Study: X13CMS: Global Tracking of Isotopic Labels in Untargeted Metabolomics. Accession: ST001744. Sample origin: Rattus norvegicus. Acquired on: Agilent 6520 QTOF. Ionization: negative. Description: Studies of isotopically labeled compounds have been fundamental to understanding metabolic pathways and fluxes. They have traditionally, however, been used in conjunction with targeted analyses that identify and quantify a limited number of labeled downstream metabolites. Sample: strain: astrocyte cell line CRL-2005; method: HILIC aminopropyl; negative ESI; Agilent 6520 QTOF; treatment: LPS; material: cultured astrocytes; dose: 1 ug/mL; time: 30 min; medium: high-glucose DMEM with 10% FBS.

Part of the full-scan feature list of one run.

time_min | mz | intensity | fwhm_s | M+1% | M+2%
0.25 | 276.091 | 3.2e3 | 21 | - | -
0.29 | 210.930 | 2.5e3 | 17 | - | -
0.32 | 250.072 | 2.7e3 | 61 | - | -
0.34 | 248.061 | 2.7e3 | 17 | - | -
0.50 | 194.935 | 3.4e3 | 43 | - | -
0.54 | 286.099 | 3.3e3 | 20 | - | -
0.54 | 140.985 | 2.8e3 | 17 | - | -
0.56 | 286.046 | 2.6e3 | 54 | - | -
0.68 | 141.014 | 4.4e3 | 33 | - | -
0.78 | 248.065 | 2.8e3 | 58 | - | -
0.82 | 100.987 | 3.0e3 | 22 | - | -
0.86 | 194.935 | 3.8e3 | 41 | - | -
0.86 | 195.039 | 2.9e3 | 27 | - | -
0.96 | 141.014 | 3.7e3 | 10 | - | -
0.98 | 140.985 | 3.2e3 | 10 | - | -
1.00 | 132.013 | 2.6e3 | 66 | - | -
1.04 | 244.986 | 3.3e3 | 10 | - | -
1.11 | 145.058 | 3.0e3 | 36 | - | -
1.11 | 365.128 | 3.0e3 | 33 | - | -
1.15 | 141.013 | 3.9e3 | 22 | - | -
1.22 | 286.098 | 3.9e3 | 37 | - | -
1.22 | 195.041 | 3.0e3 | 22 | - | -
1.23 | 100.986 | 3.1e3 | 22 | - | -
1.25 | 140.985 | 3.3e3 | 27 | - | -
1.29 | 454.313 | 9.6e3 | 7 | 36 | -
1.29 | 482.344 | 3.0e3 | 6 | - | -
1.31 | 460.269 | 7.0e3 | 8 | 35 | -
1.31 | 488.299 | 4.4e3 | 8 | - | -
1.39 | 250.072 | 2.5e3 | 12 | - | -
1.43 | 797.105 | 4.4e3 | 5 | - | -
1.45 | 801.291 | 9.5e3 | 8 | - | -
1.45 | 838.288 | 8.4e3 | 7 | 35 | -
1.45 | 713.123 | 6.9e3 | 7 | 53 | -
1.45 | 961.023 | 4.3e3 | 5 | - | -
1.47 | 580.333 | 8.7e3 | 8 | 43 | -
1.47 | 852.286 | 7.9e3 | 7 | 42 | -
1.47 | 675.278 | 7.6e3 | 7 | - | -
1.47 | 1083.422 | 7.5e3 | 7 | 62 | -
1.47 | 564.340 | 7.1e3 | 8 | 44 | -
1.47 | 557.104 | 7.1e3 | 6 | 44 | -
1.47 | 638.301 | 7.0e3 | 7 | 38 | -
1.47 | 424.999 | 5.1e3 | 6 | - | -
1.47 | 809.248 | 4.5e3 | 7 | 57 | -
1.47 | 443.011 | 4.3e3 | 4 | - | -
1.47 | 669.337 | 3.3e3 | 5 | - | -
1.48 | 671.262 | 1.5e4 | 9 | 38 | 40
1.48 | 1333.576 | 1.0e4 | 6 | 77 | 33
1.48 | 891.522 | 9.1e3 | 7 | 61 | -
1.48 | 328.283 | 4.8e3 | 6 | - | -
1.48 | 919.553 | 4.8e3 | 7 | 59 | -
1.48 | 635.284 | 4.6e3 | 6 | - | -
1.48 | 725.319 | 4.0e3 | 6 | - | -
1.48 | 282.257 | 3.3e3 | 5 | - | -
1.48 | 801.456 | 2.6e3 | 4 | - | -
1.50 | 844.396 | 9.5e3 | 6 | 57 | -
1.50 | 828.396 | 9.0e3 | 5 | 61 | -
1.50 | 812.400 | 8.5e3 | 5 | 55 | -
1.50 | 861.377 | 8.2e3 | 8 | 54 | -
1.50 | 596.326 | 5.9e3 | 8 | - | -
1.50 | 954.647 | 5.3e3 | 4 | - | -
1.50 | 970.643 | 4.4e3 | 4 | - | -
1.50 | 709.323 | 2.7e3 | 4 | - | -
1.50 | 653.523 | 2.5e3 | 7 | - | -
1.51 | 485.065 | 1.4e4 | 7 | - | -
1.51 | 435.284 | 7.6e3 | 5 | - | -
1.51 | 718.374 | 7.3e3 | 7 | - | -
1.51 | 860.393 | 6.7e3 | 5 | - | -
1.51 | 788.426 | 6.6e3 | 7 | - | -
1.51 | 459.327 | 6.2e3 | 7 | - | -
1.51 | 742.430 | 5.4e3 | 5 | - | -
1.51 | 684.354 | 4.8e3 | 5 | - | -
1.53 | 598.273 | 1.5e4 | 7 | 42 | -
1.53 | 508.277 | 9.3e3 | 7 | - | -
1.53 | 702.363 | 8.0e3 | 7 | - | -
1.53 | 686.364 | 7.2e3 | 6 | - | -
1.53 | 651.282 | 6.4e3 | 5 | - | -
1.53 | 582.282 | 4.7e3 | 5 | - | -
1.53 | 822.412 | 4.7e3 | 4 | - | -
1.53 | 826.381 | 3.9e3 | 4 | - | -
1.54 | 403.064 | 1.0e4 | 5 | - | -
1.54 | 572.256 | 6.6e3 | 6 | - | -
1.54 | 592.297 | 5.9e3 | 7 | - | -
1.54 | 538.263 | 5.3e3 | 5 | - | -
1.57 | 301.214 | 1.2e4 | 7 | - | -
1.57 | 624.288 | 1.2e4 | 8 | - | -
1.57 | 226.179 | 1.1e4 | 10 | - | -
1.57 | 515.424 | 9.8e3 | 5 | - | -
1.57 | 534.483 | 8.8e3 | 4 | - | -
1.57 | 291.229 | 8.1e3 | 5 | - | -
1.57 | 1061.745 | 7.5e3 | 4 | - | -
1.59 | 563.460 | 1.4e4 | 5 | - | -
1.59 | 945.662 | 1.1e4 | 5 | - | -
1.59 | 265.178 | 1.0e4 | 6 | - | -
1.59 | 687.347 | 1.0e4 | 4 | - | -
1.59 | 1003.704 | 8.6e3 | 5 | - | -
1.59 | 443.030 | 8.2e3 | 8 | - | -
1.59 | 357.289 | 7.6e3 | 8 | - | -
1.61 | 357.148 | 1.3e4 | 8 | - | -
1.61 | 305.244 | 1.3e4 | 5 | - | -
1.61 | 887.622 | 1.0e4 | 5 | - | -
1.61 | 439.299 | 1.0e4 | 6 | - | -
1.61 | 374.173 | 8.0e3 | 4 | - | -
1.61 | 714.580 | 7.0e3 | 4 | - | -
1.61 | 701.575 | 6.4e3 | 4 | - | -
1.62 | 341.300 | 1.3e4 | 7 | - | -
1.62 | 676.318 | 1.3e4 | 6 | 51 | -
1.62 | 34.970 | 1.2e4 | 10 | - | -
1.62 | 275.144 | 1.0e4 | 6 | - | -
1.62 | 303.179 | 1.0e4 | 6 | - | -
1.62 | 965.559 | 7.7e3 | 9 | - | -
1.64 | 221.153 | 1.2e4 | 8 | - | -
1.64 | 349.272 | 1.1e4 | 6 | - | -
1.64 | 585.503 | 9.6e3 | 7 | - | -
1.64 | 407.246 | 6.0e3 | 4 | - | -
1.64 | 486.186 | 5.4e3 | 8 | - | -
1.65 | 307.064 | 1.2e4 | 4 | - | -
1.65 | 241.214 | 1.2e4 | 8 | - | -
1.65 | 361.255 | 1.1e4 | 6 | - | -
1.65 | 757.366 | 5.0e3 | 7 | - | -
1.67 | 815.521 | 1.2e4 | 4 | 68 | -
1.67 | 125.096 | 1.2e4 | 5 | - | -
1.67 | 99.080 | 7.1e3 | 5 | - | -
1.67 | 619.356 | 3.4e3 | 5 | - | -
1.67 | 427.281 | 3.2e3 | 6 | - | -
1.69 | 367.240 | 1.5e4 | 8 | - | -
1.69 | 845.523 | 1.3e4 | 7 | - | -
1.69 | 491.349 | 1.2e4 | 4 | - | -
1.69 | 774.497 | 1.1e4 | 4 | - | -
1.69 | 497.177 | 1.0e4 | 6 | - | -
1.69 | 551.136 | 7.1e3 | 6 | - | -
1.69 | 716.412 | 5.8e3 | 11 | - | -
1.69 | 449.308 | 5.3e3 | 8 | - | -
1.69 | 757.472 | 3.5e3 | 4 | - | -
1.69 | 737.380 | 2.6e3 | 8 | - | -
1.70 | 669.431 | 1.5e4 | 7 | 47 | -
1.70 | 433.202 | 1.3e4 | 8 | - | -
1.70 | 249.114 | 1.1e4 | 7 | - | -
1.70 | 375.162 | 1.0e4 | 9 | - | -
1.70 | 787.491 | 9.7e3 | 6 | - | -
1.70 | 189.090 | 8.8e3 | 7 | - | -
1.70 | 231.102 | 8.2e3 | 7 | - | -
1.70 | 849.380 | 7.8e3 | 5 | - | -
1.70 | 487.222 | 6.4e3 | 4 | - | -
1.70 | 664.317 | 6.0e3 | 8 | 46 | -
1.70 | 847.400 | 5.1e3 | 4 | - | -
1.70 | 448.322 | 4.8e3 | 4 | - | -
1.70 | 381.225 | 4.3e3 | 5 | - | -
1.70 | 847.520 | 3.9e3 | 4 | - | -
1.70 | 493.175 | 3.7e3 | 5 | - | -
1.70 | 295.225 | 3.4e3 | 6 | - | -
1.70 | 185.150 | 2.8e3 | 5 | - | -
1.72 | 163.062 | 1.0e4 | 5 | - | -
1.72 | 761.404 | 6.1e3 | 10 | - | -
1.72 | 235.170 | 5.8e3 | 5 | - | -
1.72 | 153.091 | 5.8e3 | 9 | - | -
1.72 | 427.181 | 5.6e3 | 6 | - | -
1.72 | 738.307 | 5.0e3 | 12 | - | -
1.72 | 159.047 | 4.9e3 | 5 | - | -
1.72 | 351.209 | 4.9e3 | 8 | - | -
1.72 | 842.383 | 4.8e3 | 4 | - | -
1.73 | 448.169 | 1.5e4 | 5 | - | -
1.73 | 815.368 | 1.4e4 | 5 | 52 | -
1.73 | 1021.464 | 1.0e4 | 5 | 62 | -
1.73 | 680.312 | 6.0e3 | 8 | - | -
1.73 | 681.302 | 5.5e3 | 8 | 54 | -
1.73 | 748.391 | 5.2e3 | 13 | - | -
1.73 | 271.224 | 4.8e3 | 9 | - | -
1.73 | 362.171 | 3.9e3 | 7 | - | -
1.73 | 206.081 | 3.8e3 | 4 | - | -
1.73 | 349.174 | 3.6e3 | 10 | - | -
1.73 | 653.296 | 3.6e3 | 8 | - | -
1.73 | 776.399 | 2.9e3 | 14 | - | -
1.73 | 194.057 | 2.9e3 | 12 | - | -
1.73 | 334.151 | 2.8e3 | 11 | - | -
1.73 | 205.064 | 2.7e3 | 6 | - | -
1.75 | 859.347 | 1.4e4 | 6 | 54 | -
1.75 | 255.115 | 1.3e4 | 5 | - | -
1.75 | 1065.481 | 1.2e4 | 6 | 62 | -
1.75 | 465.168 | 9.7e3 | 6 | - | -
1.75 | 407.021 | 9.3e3 | 5 | - | -
1.75 | 333.148 | 5.5e3 | 5 | - | -
1.75 | 729.389 | 5.2e3 | 7 | - | -
1.75 | 778.397 | 5.1e3 | 10 | - | -
1.75 | 171.094 | 4.8e3 | 13 | - | -
1.75 | 90.025 | 3.7e3 | 60 | - | -
1.75 | 158.125 | 3.0e3 | 7 | - | -
1.75 | 377.176 | 2.9e3 | 7 | - | -
1.75 | 598.279 | 2.8e3 | 6 | - | -
1.75 | 780.370 | 2.6e3 | 7 | - | -
1.76 | 285.098 | 1.5e4 | 11 | - | -
1.76 | 225.148 | 8.1e3 | 7 | - | -
1.76 | 223.130 | 6.7e3 | 4 | - | -
1.76 | 99.044 | 6.5e3 | 14 | - | -
1.76 | 777.400 | 6.1e3 | 10 | - | -
1.76 | 735.390 | 5.9e3 | 10 | - | -
1.76 | 736.384 | 5.6e3 | 10 | - | -
1.76 | 751.384 | 5.3e3 | 10 | - | -
1.76 | 768.378 | 5.1e3 | 10 | - | -
1.76 | 809.392 | 4.9e3 | 10 | 61 | -
1.76 | 411.240 | 3.5e3 | 6 | - | -
1.76 | 169.081 | 3.5e3 | 9 | - | -
1.76 | 396.340 | 3.2e3 | 10 | - | -
1.76 | 995.597 | 3.0e3 | 8 | - | -
1.76 | 443.177 | 2.9e3 | 10 | - | -
1.78 | 133.011 | 1.5e4 | 5 | - | -
1.78 | 123.052 | 1.3e4 | 4 | - | -
1.78 | 74.992 | 8.2e3 | 4 | - | -
1.78 | 731.275 | 7.8e3 | 7 | 51 | -
1.78 | 159.137 | 7.6e3 | 5 | - | -
1.78 | 461.181 | 6.9e3 | 5 | - | -
1.78 | 143.106 | 6.7e3 | 19 | - | -
1.78 | 793.398 | 6.7e3 | 9 | 63 | -
1.78 | 251.001 | 5.7e3 | 4 | - | -
1.78 | 457.291 | 5.5e3 | 4 | - | -
1.78 | 230.173 | 5.5e3 | 4 | - | -
1.78 | 87.009 | 5.3e3 | 15 | - | -
1.78 | 752.380 | 5.1e3 | 10 | - | -
1.78 | 767.380 | 4.8e3 | 10 | - | -
1.78 | 136.048 | 4.7e3 | 5 | - | -
1.78 | 108.021 | 4.7e3 | 4 | - | -
1.78 | 402.165 | 4.4e3 | 5 | - | -
1.78 | 157.001 | 4.2e3 | 12 | - | -
1.78 | 278.108 | 3.9e3 | 7 | - | -
1.78 | 212.163 | 3.7e3 | 8 | - | -
1.78 | 327.193 | 3.7e3 | 8 | - | -
1.78 | 193.118 | 3.7e3 | 7 | - | -
1.78 | 791.415 | 3.6e3 | 4 | - | -
1.78 | 784.371 | 3.4e3 | 12 | - | -
1.78 | 783.376 | 3.4e3 | 8 | - | -
1.78 | 250.081 | 3.2e3 | 8 | - | -
1.78 | 97.063 | 3.1e3 | 5 | - | -
1.78 | 317.184 | 2.6e3 | 6 | - | -
1.79 | 894.579 | 1.4e4 | 5 | 51 | -
1.79 | 892.568 | 1.3e4 | 4 | 56 | -
1.79 | 382.274 | 1.3e4 | 5 | - | -
1.79 | 126.995 | 1.2e4 | 5 | - | -
1.79 | 134.060 | 1.1e4 | 5 | - | -
1.79 | 896.592 | 8.8e3 | 5 | - | -
1.79 | 203.083 | 7.5e3 | 9 | - | -
1.79 | 140.070 | 6.7e3 | 6 | - | -
1.79 | 226.175 | 5.3e3 | 8 | - | -
1.79 | 128.994 | 4.3e3 | 4 | - | -
1.79 | 93.034 | 3.6e3 | 4 | - | -
1.79 | 891.555 | 3.4e3 | 4 | - | -
1.79 | 253.018 | 2.8e3 | 13 | - | -
1.79 | 273.148 | 2.7e3 | 7 | - | -
1.81 | 109.040 | 7.6e3 | 7 | - | -
1.81 | 111.045 | 7.1e3 | 10 | - | -
1.81 | 113.057 | 6.2e3 | 15 | - | -
1.81 | 129.055 | 5.4e3 | 13 | - | -
1.81 | 864.554 | 5.2e3 | 5 | 55 | -
1.81 | 173.956 | 4.6e3 | 14 | - | -
1.81 | 174.955 | 4.5e3 | 14 | - | -
1.81 | 143.067 | 4.4e3 | 6 | - | -
1.81 | 57.035 | 3.4e3 | 14 | - | -
1.81 | 850.566 | 3.1e3 | 6 | - | -
1.81 | 775.419 | 2.6e3 | 6 | - | -
1.81 | 228.196 | 2.5e3 | 6 | - | -
1.82 | 840.546 | 8.5e3 | 5 | 56 | -
1.82 | 211.125 | 6.6e3 | 7 | - | -
1.82 | 681.292 | 4.2e3 | 5 | - | -
1.82 | 129.088 | 4.2e3 | 12 | - | -
1.82 | 830.572 | 4.1e3 | 7 | - | -
1.82 | 217.042 | 3.8e3 | 4 | - | -
1.82 | 466.986 | 3.5e3 | 4 | - | -
1.82 | 828.558 | 3.5e3 | 4 | - | -
1.82 | 192.070 | 3.2e3 | 10 | - | -
1.84 | 117.047 | 1.2e4 | 6 | - | -
1.84 | 712.389 | 8.0e3 | 8 | 52 | -
1.84 | 355.220 | 5.8e3 | 7 | - | -
1.84 | 832.568 | 4.8e3 | 6 | 52 | -
1.86 | 816.554 | 1.4e4 | 7 | 56 | -
1.86 | 395.269 | 1.1e4 | 6 | 29 | -
1.86 | 307.009 | 1.1e4 | 6 | - | -
1.86 | 247.045 | 7.0e3 | 6 | - | -
1.86 | 802.550 | 3.2e3 | 5 | - | -
1.87 | 97.037 | 1.4e4 | 4 | - | -
1.87 | 285.102 | 1.1e4 | 4 | - | -
1.87 | 804.556 | 6.2e3 | 6 | 59 | -
1.87 | 433.312 | 5.5e3 | 8 | - | -
1.89 | 87.044 | 8.6e3 | 38 | - | -
1.89 | 101.057 | 7.6e3 | 38 | - | -
1.89 | 806.554 | 6.9e3 | 5 | 54 | -
1.89 | 826.526 | 5.9e3 | 7 | - | -
1.89 | 117.090 | 5.8e3 | 5 | - | -
1.89 | 329.157 | 5.3e3 | 5 | - | -
1.90 | 190.143 | 1.4e4 | 5 | - | -
1.90 | 86.025 | 1.4e4 | 4 | - | -
1.90 | 137.060 | 9.4e3 | 3 | - | -
1.92 | 772.516 | 1.5e4 | 7 | - | -
1.92 | 750.529 | 1.4e4 | 5 | 52 | -
1.92 | 788.523 | 1.0e4 | 8 | 69 | -
1.92 | 1043.691 | 1.0e4 | 4 | - | -
1.92 | 1063.663 | 1.0e4 | 4 | 62 | 90
1.92 | 102.055 | 9.8e3 | 4 | - | -
1.92 | 776.539 | 9.3e3 | 8 | 57 | 65
1.92 | 626.342 | 7.8e3 | 6 | - | -
1.92 | 463.289 | 5.6e3 | 8 | - | -
1.92 | 130.084 | 4.3e3 | 56 | - | -
1.92 | 180.019 | 4.3e3 | 7 | - | -
1.92 | 798.526 | 4.1e3 | 4 | - | -
1.92 | 158.120 | 3.1e3 | 12 | - | -
1.94 | 989.648 | 1.5e4 | 4 | 56 | -
1.94 | 714.492 | 1.4e4 | 7 | - | -
1.94 | 738.497 | 1.4e4 | 6 | - | -
1.94 | 773.522 | 1.3e4 | 6 | - | -
1.94 | 163.062 | 1.2e4 | 9 | - | -
1.94 | 662.946 | 1.1e4 | 5 | - | -
1.94 | 566.339 | 1.1e4 | 6 | 37 | -
1.94 | 325.182 | 1.0e4 | 13 | - | -
1.94 | 489.278 | 9.8e3 | 13 | 42 | -
1.94 | 578.328 | 8.9e3 | 6 | 52 | -
1.94 | 1037.646 | 8.7e3 | 5 | 66 | 75
1.94 | 407.221 | 8.4e3 | 6 | - | -
1.94 | 987.630 | 7.5e3 | 5 | - | -
1.94 | 1041.675 | 7.5e3 | 4 | - | -
1.94 | 1013.644 | 7.2e3 | 5 | - | -
1.94 | 768.519 | 6.7e3 | 7 | - | -
1.94 | 1061.651 | 6.7e3 | 5 | - | -
1.94 | 644.954 | 6.6e3 | 4 | - | -
1.94 | 807.023 | 6.3e3 | 4 | - | -
1.94 | 544.962 | 6.3e3 | 10 | - | -
1.94 | 494.322 | 5.8e3 | 7 | - | -
1.94 | 944.589 | 5.6e3 | 5 | - | -
1.94 | 1079.670 | 5.4e3 | 4 | - | -
1.94 | 843.523 | 5.2e3 | 4 | - | -
1.94 | 946.606 | 5.0e3 | 4 | - | -
1.94 | 369.210 | 4.9e3 | 8 | - | -
1.94 | 918.571 | 4.8e3 | 4 | - | -
1.94 | 444.969 | 4.6e3 | 8 | - | -
1.94 | 797.519 | 4.4e3 | 5 | - | -
1.94 | 545.310 | 4.3e3 | 6 | - | -
1.94 | 598.352 | 4.2e3 | 8 | - | -
1.94 | 612.949 | 4.1e3 | 8 | - | -
1.94 | 367.354 | 3.7e3 | 7 | - | -
1.94 | 293.174 | 3.4e3 | 8 | - | -
1.94 | 381.207 | 3.4e3 | 4 | - | -
1.94 | 620.347 | 3.3e3 | 5 | - | -
1.94 | 423.251 | 3.0e3 | 9 | - | -
1.94 | 840.514 | 2.8e3 | 11 | - | -
1.95 | 616.324 | 1.2e4 | 9 | 38 | -
1.95 | 762.511 | 1.1e4 | 9 | - | -
1.95 | 618.337 | 1.1e4 | 9 | 44 | -
1.95 | 513.315 | 8.3e3 | 41 | - | -
1.95 | 532.301 | 7.8e3 | 6 | - | -
1.95 | 1051.634 | 7.3e3 | 7 | 63 | -
1.95 | 844.557 | 5.5e3 | 5 | - | -
1.95 | 638.311 | 5.4e3 | 10 | - | -
1.95 | 842.545 | 4.6e3 | 45 | - | -
1.95 | 614.324 | 4.2e3 | 8 | - | -
1.95 | 728.393 | 3.5e3 | 22 | - | -
1.95 | 852.573 | 3.2e3 | 11 | - | -
1.95 | 680.399 | 3.1e3 | 12 | - | -
1.95 | 339.316 | 2.8e3 | 8 | - | -
1.95 | 1027.624 | 2.8e3 | 5 | - | -
1.97 | 514.319 | 1.1e4 | 22 | 39 | -
1.97 | 745.483 | 6.1e3 | 14 | - | -
1.97 | 487.300 | 5.9e3 | 22 | - | -
1.97 | 674.380 | 4.7e3 | 17 | - | -
1.97 | 702.403 | 3.7e3 | 18 | - | -
1.97 | 670.357 | 3.7e3 | 8 | - | -
1.97 | 344.979 | 3.6e3 | 22 | - | -
1.97 | 700.400 | 3.5e3 | 12 | - | -
1.97 | 826.489 | 3.0e3 | 11 | - | -
1.98 | 269.245 | 8.5e3 | 27 | - | -
1.98 | 706.395 | 6.2e3 | 21 | - | -
1.98 | 379.244 | 6.0e3 | 17 | - | -
1.98 | 279.226 | 5.9e3 | 23 | - | -
1.98 | 74.992 | 5.6e3 | 12 | - | -
1.98 | 1023.602 | 5.1e3 | 8 | 62 | -
1.98 | 740.347 | 4.9e3 | 8 | 46 | -
1.98 | 718.372 | 4.8e3 | 9 | - | -
1.98 | 237.128 | 3.5e3 | 6 | - | -
1.98 | 211.068 | 3.2e3 | 4 | - | -
1.98 | 908.528 | 3.2e3 | 16 | - | -
1.98 | 768.387 | 3.1e3 | 21 | - | -
1.98 | 692.361 | 3.1e3 | 16 | - | -
1.98 | 668.303 | 3.1e3 | 7 | - | -
2.00 | 343.164 | 1.1e4 | 29 | - | -
2.00 | 98.024 | 8.1e3 | 9 | - | -
2.00 | 285.174 | 3.7e3 | 8 | - | -
2.00 | 374.215 | 3.3e3 | 6 | - | -
2.00 | 294.981 | 3.2e3 | 39 | - | -
2.00 | 194.057 | 3.2e3 | 4 | - | -
2.00 | 199.167 | 3.0e3 | 38 | - | -
2.00 | 267.230 | 2.7e3 | 21 | - | -
2.00 | 288.070 | 2.5e3 | 25 | - | -
2.01 | 338.241 | 1.3e4 | 17 | - | -
2.01 | 103.076 | 1.0e4 | 13 | - | -
2.01 | 715.595 | 4.4e3 | 17 | - | -
2.01 | 116.071 | 3.9e3 | 40 | - | -
2.01 | 87.010 | 3.2e3 | 4 | - | -
2.01 | 750.387 | 3.0e3 | 26 | - | -
2.01 | 261.132 | 2.7e3 | 20 | - | -
2.01 | 75.962 | 2.7e3 | 38 | - | -
2.01 | 394.275 | 2.5e3 | 21 | - | -
2.03 | 209.068 | 7.3e3 | 20 | - | -
2.03 | 464.308 | 7.3e3 | 15 | - | -
2.03 | 83.025 | 5.7e3 | 59 | - | -
2.03 | 289.113 | 5.0e3 | 40 | - | -
